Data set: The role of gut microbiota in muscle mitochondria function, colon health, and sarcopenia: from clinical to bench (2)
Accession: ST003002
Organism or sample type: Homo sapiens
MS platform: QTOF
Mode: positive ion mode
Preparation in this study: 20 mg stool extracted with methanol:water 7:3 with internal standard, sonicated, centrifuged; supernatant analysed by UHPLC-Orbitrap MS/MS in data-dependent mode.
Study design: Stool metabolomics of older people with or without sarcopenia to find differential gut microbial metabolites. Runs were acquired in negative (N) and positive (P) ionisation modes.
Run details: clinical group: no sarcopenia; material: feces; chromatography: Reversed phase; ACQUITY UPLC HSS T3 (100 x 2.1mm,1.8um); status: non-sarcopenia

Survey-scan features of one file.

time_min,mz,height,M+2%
0.94,130.050,2.8e2,-
0.95,98.993,1.1e3,-
0.95,292.958,1.0e3,-
0.95,209.964,9.8e2,-
0.95,61.012,8.7e2,-
0.95,150.951,5.6e2,-
0.95,91.481,4.9e2,-
0.95,214.945,4.7e2,-
0.95,230.959,4.7e2,-
0.95,276.981,4.2e2,-
0.95,84.045,3.8e2,-
0.95,308.974,2.9e2,-
0.96,179.964,1.0e3,-
0.96,116.053,7.7e2,-
0.96,100.076,6.8e2,-
0.96,65.994,6.2e2,-
0.96,335.991,5.3e2,-
0.96,270.976,4.9e2,-
0.96,116.107,4.5e2,-
0.96,249.979,3.1e2,-
0.97,301.259,9.5e2,-
0.98,141.066,9.4e2,-
0.98,101.060,7.4e2,-
0.98,123.055,6.7e2,-
0.99,96.056,4.2e2,-
0.99,259.210,4.1e2,-
1.00,471.247,5.8e2,-
1.00,514.302,3.1e2,-
1.00,441.223,5.2e2,-
1.00,315.130,3.3e2,-
1.02,306.091,8.0e2,-
1.03,123.055,3.2e2,-
1.04,296.189,7.6e2,-
1.05,72.081,8.5e2,-
1.05,105.982,3.2e2,-
1.06,129.013,9.1e2,-
1.06,61.012,5.2e2,-
1.06,82.494,4.5e2,-
1.06,98.993,4.3e2,-
1.07,90.483,1.1e3,-
1.07,90.007,8.5e2,-
1.07,258.993,8.1e2,-
1.07,121.501,4.6e2,-
1.07,65.994,3.6e2,-
1.08,139.050,1.0e3,-
1.08,333.017,3.9e2,-
1.09,180.980,3.7e2,-
1.10,257.977,7.7e2,-
1.11,104.053,1.0e3,-
1.11,125.108,5.6e2,-
1.11,189.124,4.4e2,-
1.11,187.180,3.9e2,-
1.12,133.032,1.1e3,-
1.12,123.044,9.4e2,-
1.12,152.056,9.2e2,-
1.12,219.134,7.6e2,-
1.12,144.102,5.5e2,-
1.12,175.108,4.6e2,-
1.12,119.050,4.3e2,-
1.12,102.055,4.1e2,-
1.13,112.050,9.5e2,-
1.13,136.062,7.4e2,-
1.13,286.151,6.7e2,-
1.13,110.035,5.0e2,-
1.13,184.119,4.3e2,-
1.13,94.041,4.1e2,-
1.13,91.055,4.0e2,-
1.13,244.140,3.7e2,-
1.13,204.135,3.5e2,-
1.13,80.050,3.5e2,-
1.14,70.066,1.0e3,-
1.14,203.140,2.5e2,-
1.15,338.040,8.8e2,-
1.15,88.040,7.4e2,-
1.15,73.011,6.9e2,-
1.15,274.991,5.9e2,-
1.15,233.150,5.4e2,-
1.15,130.050,4.8e2,-
1.15,258.181,4.8e2,-
1.15,263.001,3.7e2,-
1.15,215.103,3.5e2,-
1.15,216.146,5.1e2,-
1.16,209.964,7.3e2,-
1.17,247.129,7.4e2,-
1.17,77.039,5.9e2,-
1.17,229.118,4.7e2,-
1.17,84.045,4.2e2,-
1.18,76.076,6.8e2,-
1.18,216.055,4.4e2,-
1.19,174.124,6.6e2,-
1.19,268.027,4.8e2,-
1.19,178.986,4.3e2,-
1.19,181.131,4.3e2,-
1.20,165.131,8.6e2,-
1.20,305.056,8.2e2,-
1.20,176.066,6.4e2,-
1.20,248.063,4.5e2,-
1.20,233.044,5.6e2,-
1.20,308.084,5.0e2,-
1.21,300.166,5.3e2,-
